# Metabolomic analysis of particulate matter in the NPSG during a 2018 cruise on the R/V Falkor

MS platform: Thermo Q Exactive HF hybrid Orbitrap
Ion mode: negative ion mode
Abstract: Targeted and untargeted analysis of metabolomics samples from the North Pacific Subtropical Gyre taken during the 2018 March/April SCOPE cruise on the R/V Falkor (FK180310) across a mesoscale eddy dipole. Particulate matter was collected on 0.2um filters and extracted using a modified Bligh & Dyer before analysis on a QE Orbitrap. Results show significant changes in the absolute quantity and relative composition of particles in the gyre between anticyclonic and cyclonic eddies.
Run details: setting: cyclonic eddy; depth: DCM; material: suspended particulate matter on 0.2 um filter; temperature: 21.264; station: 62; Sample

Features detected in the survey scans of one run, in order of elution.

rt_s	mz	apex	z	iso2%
1022	130.040	6.3e5	-	-
1022	118.040	6.2e5	-	-
1022	105.045	5.9e5	-	-
1022	150.066	5.2e5	-	-
1022	133.051	4.7e5	-	-
1022	121.040	4.5e5	-	-
1022	177.077	3.3e5	-	-
1022	161.046	3.1e5	-	-
1022	160.051	2.9e5	-	-
1022	146.035	2.9e5	-	-
1022	202.073	2.8e5	-	-
1022	133.040	2.5e5	-	-
1022	198.078	2.2e5	-	-
1022	140.046	1.8e5	-	-
1022	216.089	1.8e5	-	-
1022	228.089	1.7e5	-	-
1022	190.073	1.6e5	-	-
1022	160.062	1.5e5	-	-
1022	184.062	1.5e5	-	-
1022	230.105	1.2e5	-	-
1022	200.094	1.2e5	-	-
1022	76.987	1.2e5	-	-
1022	196.062	1.0e5	-	-
1022	147.029	9.6e4	-	-
1022	142.040	9.5e4	-	-
1023	348.870	1.2e5	-	-
1024	89.013	1.6e5	-	-
1024	289.130	1.2e5	-	-
1024	97.065	9.8e4	-	-
1025	134.981	1.6e5	-	-
1025	120.019	1.6e5	-	-
1025	174.066	1.5e5	-	-
1025	112.039	1.0e5	-	-
1026	132.983	3.5e5	-	-
1027	129.091	1.2e5	-	-
1028	96.976	8.7e4	-	-
1029	61.009	1.6e5	-	-
1029	225.004	9.3e4	-	-
1030	61.009	2.0e5	-	-
1030	60.974	1.8e5	-	-
1031	227.316	1.6e5	-	-
1031	152.046	1.6e5	-	-
1031	123.019	1.1e5	-	-
1031	149.994	7.7e4	-	-
1032	346.872	1.3e5	-	-
1033	125.899	1.6e5	-	-
1033	61.009	1.4e5	-	-
1033	193.073	7.7e4	-	-
1035	61.017	4.6e5	-	-
1035	90.009	3.6e5	-	-
1035	203.093	1.8e5	-	-
1035	219.088	1.2e5	-	-
1035	67.029	1.2e5	-	-
1035	206.952	1.0e5	-	-
1035	228.089	8.4e4	-	-
1035	231.088	7.9e4	-	-
1035	162.078	7.3e4	-	-
1036	80.916	2.5e5	-	-
1036	133.059	1.4e5	-	-
1036	119.060	1.3e5	-	-
1037	63.999	1.3e5	-	-
1038	117.018	1.4e5	-	-
1040	60.958	2.1e5	-	-
1040	157.015	1.5e5	-	-
1040	238.892	1.4e5	-	-
1040	80.011	1.2e5	-	-
1040	158.007	1.1e5	-	-
1041	60.967	6.3e5	-	-
1041	112.039	8.8e4	-	-
1042	61.017	5.8e5	-	-
1042	165.077	1.2e5	-	-
1042	242.904	1.0e5	-	-
1043	60.977	1.6e5	-	-
1044	227.313	2.0e5	-	-
1044	60.979	1.7e5	-	-
1044	137.940	9.2e4	-	-
1045	132.983	3.3e5	-	-
1046	107.024	5.7e5	-	-
1046	65.997	5.1e5	-	-
1046	159.067	4.7e5	-	-
1046	98.024	4.4e5	-	-
1046	108.019	4.3e5	-	-
1046	187.062	2.6e5	-	-
1046	164.046	2.5e5	-	-
1046	94.913	2.4e5	-	-
1046	140.046	2.4e5	-	-
1046	138.030	1.9e5	-	-
1046	166.061	1.9e5	-	-
1046	84.008	1.6e5	-	-
1046	191.057	1.5e5	-	-
1046	127.050	1.5e5	-	-
1046	158.046	1.5e5	-	-
1046	108.039	1.5e5	-	-
1046	94.029	1.3e5	-	-
1046	151.050	1.0e5	-	-
1046	164.082	1.0e5	-	-
1046	228.089	7.7e4	-	-
1047	190.974	1.3e5	-	-
1047	198.078	2.1e5	-	-
1047	174.066	1.6e5	-	-
1047	105.959	1.1e5	-	-
1047	219.088	9.9e4	-	-
1047	179.057	7.5e4	-	-
1048	100.039	1.4e5	-	-
1048	95.979	1.2e5	-	-
1048	272.924	9.8e4	-	-
1050	61.010	1.3e5	-	-
1050	147.029	1.1e5	-	-
1051	98.966	4.0e5	-	-
1051	102.988	1.0e5	-	-
1051	87.019	8.6e4	-	-
1052	128.034	1.1e5	-	-
1052	110.024	1.1e5	-	-
1052	280.906	1.0e5	-	-
1052	135.019	8.1e4	-	-
1053	61.036	2.6e5	-	-
1053	165.077	1.1e5	-	-
1054	121.051	6.4e5	-	-
1054	131.035	5.9e5	-	-
1054	201.077	2.1e5	-	-
1054	67.029	1.6e5	-	-
1054	113.035	1.6e5	-	-
1054	161.082	1.6e5	-	-
1054	137.046	1.0e5	-	-
1054	146.054	9.6e4	-	-
1055	95.024	5.1e5	-	-
1055	125.035	3.4e5	-	-
1055	93.008	3.3e5	-	-
1055	149.046	3.1e5	-	-
1055	189.078	3.0e5	-	-
1055	152.046	2.7e5	-	-
1055	119.024	2.4e5	-	-
1055	96.008	2.3e5	-	-
1055	179.057	1.4e5	-	-
1055	210.078	1.3e5	-	-
1055	151.062	1.3e5	-	-
1055	187.097	7.5e4	-	-
1056	60.974	2.0e5	-	-
1056	61.005	1.5e5	-	-
1057	348.869	1.2e5	-	-
1057	60.976	1.1e5	-	-
1057	242.904	7.2e4	-	-
1058	123.019	1.9e5	-	-
1058	178.062	1.5e5	-	-
1058	228.089	1.4e5	-	-
1058	188.057	1.2e5	-	-
1058	133.059	1.0e5	-	-
1060	227.311	1.4e5	-	-
1060	188.954	1.3e5	-	-
1061	116.024	1.8e5	-	-
1061	172.976	1.7e5	-	-
1063	60.957	3.1e5	-	-
1063	129.055	2.1e5	-	-
1064	61.010	1.8e5	-	-
1064	125.899	1.4e5	-	-
1064	101.023	1.2e5	-	-
1065	107.037	1.2e5	-	-
1066	61.007	1.4e5	-	-
1067	61.017	2.7e5	-	-
1067	129.091	1.3e5	-	-
1067	84.008	1.1e5	-	-
1067	246.930	9.9e4	-	-
1068	69.008	1.4e5	-	-
1068	193.073	9.7e4	-	-
1068	135.030	9.2e4	-	-
1069	110.035	3.4e5	-	-
1069	111.055	2.6e5	-	-
1069	114.019	2.4e5	-	-
1069	164.046	2.2e5	-	-
1069	89.013	1.2e5	-	-
1069	213.149	1.0e5	-	-
1069	104.024	9.4e4	-	-
1070	160.062	2.0e5	-	-
1070	172.062	1.7e5	-	-
1070	134.071	1.6e5	-	-
1070	96.056	1.4e5	-	-
1070	184.062	1.2e5	-	-
1070	165.078	1.2e5	-	-
1070	120.019	1.2e5	-	-
1070	98.035	1.1e5	-	-
1070	112.039	9.6e4	-	-
1070	122.966	8.1e4	-	-
1071	213.073	1.0e5	-	-
1071	128.034	8.4e4	-	-
1072	66.009	6.6e5	-	-
1072	337.906	4.7e5	-	-
1072	76.990	4.6e5	-	-
1072	346.873	3.9e5	-	-
1072	148.961	2.8e5	-	-
1072	133.984	1.3e5	-	-
1072	157.015	1.1e5	-	-
1073	60.973	1.6e5	-	-
1073	143.070	1.3e5	-	-
1074	174.067	1.6e5	-	-
1074	166.054	1.3e5	-	-
1074	190.974	9.6e4	-	-
1075	60.869	6.1e5	-	-
1075	289.130	8.6e4	-	-
1076	222.915	7.5e4	-	-
1077	339.905	1.7e5	-	-
1077	249.970	1.5e5	-	-
1077	147.029	1.0e5	-	-
1077	61.023	9.5e4	-	-
1078	116.933	1.3e5	-	-
1078	94.004	1.0e5	-	-
1078	210.078	8.9e4	-	-
1078	200.057	7.6e4	-	-
1079	84.008	1.2e5	-	-
1079	133.059	1.1e5	-	-
1080	69.008	1.4e5	-	-
1080	156.056	8.9e4	-	-
1080	188.057	7.5e4	-	-
1081	60.977	1.3e5	-	-
1081	96.055	1.3e5	-	-
1081	259.119	1.3e5	-	-
1081	213.149	9.0e4	-	-
1081	187.097	8.9e4	-	-
1081	178.062	8.7e4	-	-
1082	97.065	1.1e5	-	-
1083	61.009	1.6e5	-	-
1084	280.906	1.3e5	-	-
1085	61.017	6.0e5	-	-
1085	61.027	2.9e5	-	-
1085	60.974	1.8e5	-	-
1086	67.029	1.5e5	-	-
1086	96.008	1.2e5	-	-
1086	60.977	1.2e5	-	-
1087	94.029	9.6e4	-	-
1088	61.005	1.8e5	-	-
1089	129.018	9.9e4	-	-
1089	198.956	8.7e4	-	-
1090	63.999	1.1e5	-	-
1090	191.093	1.1e5	-	-
1090	158.007	9.7e4	-	-
1091	114.935	2.4e5	-	-
1091	227.314	1.9e5	-	-
1093	60.967	6.6e5	-	-
1093	60.869	5.4e5	-	-
1094	61.017	6.5e5	-	-
1094	249.970	1.4e5	-	-
1094	289.129	1.1e5	-	-
1094	133.984	8.6e4	-	-
1095	123.019	1.4e5	-	-
1095	127.050	1.2e5	-	-
1095	144.974	9.4e4	-	-
1096	166.061	1.8e5	-	-
1096	100.039	1.7e5	-	-
1096	84.019	1.5e5	-	-
1096	179.057	1.1e5	-	-
1097	75.993	3.4e5	-	-
1098	150.030	1.9e5	-	-
1098	134.071	1.7e5	-	-
1098	129.018	1.1e5	-	-
1098	72.008	9.6e4	-	-
1099	119.060	1.1e5	-	-
1099	188.954	1.0e5	-	-
1099	125.899	9.6e4	-	-
1100	61.004	1.4e5	-	-
1100	60.979	1.4e5	-	-
1101	129.091	1.0e5	-	-
1101	312.902	8.5e4	-	-
1101	97.065	7.9e4	-	-
1103	89.023	1.5e5	-	-
1103	87.019	9.2e4	-	-
1104	171.067	5.7e5	-	-
1104	118.040	5.6e5	-	-
1104	107.024	5.5e5	-	-
1104	107.043	3.9e5	-	-
1104	90.009	3.8e5	-	-
1104	186.078	3.6e5	-	-
1104	121.039	3.3e5	-	-
1104	177.077	3.1e5	-	-
1104	160.051	2.6e5	-	-
1104	133.040	2.5e5	-	-
1104	202.073	2.4e5	-	-
1104	190.073	2.3e5	-	-
1104	164.046	2.3e5	-	-
1104	216.089	2.1e5	-	-
1104	110.043	1.9e5	-	-
1104	108.056	1.6e5	-	-
1104	178.062	1.5e5	-	-
1106	60.869	6.1e5	-	-
1106	198.078	2.0e5	-	-
1106	135.055	1.6e5	-	-
1106	96.056	1.5e5	-	-
1106	101.023	1.3e5	-	-
1106	191.093	9.4e4	-	-
1108	183.067	1.3e5	-	-
1108	102.988	1.1e5	-	-
1110	159.067	4.9e5	-	-
1110	175.062	4.8e5	-	-
1110	173.082	2.2e5	-	-
1110	228.089	1.7e5	-	-
1110	60.974	1.6e5	-	-
1110	94.029	1.5e5	-	-
1110	137.046	1.0e5	-	-
1110	66.009	6.3e5	-	-
1110	95.024	5.7e5	-	-
1110	110.035	4.4e5	-	-
1110	124.051	4.3e5	-	-
1110	149.046	3.4e5	-	-
1110	69.008	3.2e5	-	-
1110	161.046	2.9e5	-	-
1110	140.046	2.4e5	-	-
1110	150.030	2.2e5	-	-
1110	179.057	1.6e5	-	-
1110	98.035	1.3e5	-	-
1110	191.057	1.1e5	-	-
1111	144.974	8.6e4	-	-
1112	166.054	1.1e5	-	-
1113	238.949	1.6e5	-	-
1115	117.018	1.4e5	-	-
1116	61.008	1.4e5	-	-
1118	348.870	1.2e5	-	-
1119	280.906	1.6e5	-	-
1119	219.088	1.1e5	-	-
1120	65.997	4.7e5	-	-
1120	105.959	1.6e5	-	-
1120	104.024	1.3e5	-	-
1120	227.309	1.2e5	-	-
1120	220.178	8.7e4	-	-
1120	136.939	7.4e4	-	-
1121	227.313	1.9e5	-	-
1121	100.003	1.0e5	-	-
1122	130.040	6.7e5	-	-
1122	189.078	4.5e5	-	-
1122	93.008	4.3e5	-	-
1122	164.046	3.5e5	-	-
1122	147.067	3.4e5	-	-
1122	172.062	3.1e5	-	-
1122	119.024	3.0e5	-	-
1122	160.051	2.9e5	-	-
1122	60.957	2.7e5	-	-
1122	116.024	2.7e5	-	-
1122	228.089	2.0e5	-	-
1122	176.046	1.5e5	-	-
1122	185.046	1.0e5	-	-
1123	191.093	9.7e4	-	-
1125	227.315	1.7e5	-	-
1126	85.028	1.5e5	-	-
1127	61.027	2.6e5	-	-
1127	138.030	2.0e5	-	-
1127	108.056	1.6e5	-	-
1127	165.077	1.4e5	-	-
1127	193.073	1.1e5	-	-
1127	128.034	1.0e5	-	-
1128	60.974	1.7e5	-	-
1128	158.007	1.0e5	-	-
1129	166.054	1.1e5	-	-
1130	125.899	9.9e4	-	-
1130	259.119	1.3e5	-	-
1130	96.056	1.2e5	-	-
1130	116.959	7.9e4	-	-
1131	105.959	1.1e5	-	-
1131	213.073	9.9e4	-	-
1132	66.009	6.5e5	-	-
1132	133.051	5.8e5	-	-
1132	125.035	4.4e5	-	-
1132	111.019	3.6e5	-	-
1132	138.066	3.3e5	-	-
1132	187.062	3.3e5	-	-
1132	164.046	3.0e5	-	-
1132	61.027	2.7e5	-	-
1132	113.035	2.6e5	-	-
1132	166.061	2.6e5	-	-
1132	121.028	1.8e5	-	-
1132	123.019	1.7e5	-	-
1132	178.062	1.7e5	-	-
1132	110.024	1.3e5	-	-
1132	84.019	1.3e5	-	-
1132	184.062	1.2e5	-	-
1132	104.024	1.0e5	-	-
1132	151.050	1.0e5	-	-
1132	137.046	9.5e4	-	-
1133	118.040	5.6e5	-	-
1133	60.958	1.8e5	-	-
1133	94.963	9.2e4	-	-
1134	247.912	1.6e5	-	-
1134	127.050	1.6e5	-	-
1134	203.093	1.4e5	-	-
1134	193.073	1.2e5	-	-
1134	108.039	1.1e5	-	-
1135	256.911	1.7e5	-	-
1135	238.949	1.2e5	-	-
1135	129.091	9.7e4	-	-
1136	61.003	3.2e5	-	-
1136	286.922	8.0e4	-	-
1137	157.015	1.7e5	-	-
1138	60.967	4.7e5	-	-
1138	61.008	1.4e5	-	-
1139	96.008	2.4e5	-	-
1139	249.970	1.1e5	-	-
1140	73.028	2.8e5	-	-
1140	61.008	1.8e5	-	-
1140	280.906	1.3e5	-	-
1140	178.061	1.1e5	-	-
1140	210.078	1.0e5	-	-
1141	61.011	1.6e5	-	-
1141	85.028	1.2e5	-	-
1141	134.981	1.0e5	-	-
